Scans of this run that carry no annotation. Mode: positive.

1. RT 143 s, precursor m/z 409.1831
	70.066;7
	71.908;4
	73.970;4
	86.097;6
	105.979;5
	106.041;5
	129.102;5
	136.076;11
	174.056;5
	200.036;6
	221.166;6
	271.999;5
	364.008;6
	409.183;100

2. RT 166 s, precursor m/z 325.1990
	85.065;3
	95.050;5
	99.044;6
	107.086;4
	109.065;4
	109.102;3
	111.081;3
	123.081;3
	125.096;5
	127.076;4
	137.046;4
	149.096;3
	173.096;3
	325.198;100

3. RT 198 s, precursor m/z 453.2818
	73.029;4
	80.055;4
	89.060;12
	91.887;5
	99.087;4
	107.085;4
	166.934;4
	241.146;5
	380.004;5
	453.282;100

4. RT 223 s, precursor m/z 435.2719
	62.093;4
	69.027;4
	71.086;5
	76.873;5
	90.977;7
	91.888;11
	125.096;5
	141.132;5
	158.963;5
	164.930;8
	435.272;100

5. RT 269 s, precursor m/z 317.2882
	57.071;74
	60.045;67
	69.071;96
	83.086;96
	91.887;60
	93.071;66
	95.086;77
	97.102;80
	109.102;100
	127.076;82
	133.101;63
	176.997;92
	244.971;66
	300.262;67

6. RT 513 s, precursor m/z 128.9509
	77.999;11
	86.007;7
	87.005;100
	96.010;8
	111.969;5
	113.964;74

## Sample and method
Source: Homo sapiens
Instrument: Q Exactive
Study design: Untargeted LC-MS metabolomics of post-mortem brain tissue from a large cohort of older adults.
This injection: material: brain tissue
Title: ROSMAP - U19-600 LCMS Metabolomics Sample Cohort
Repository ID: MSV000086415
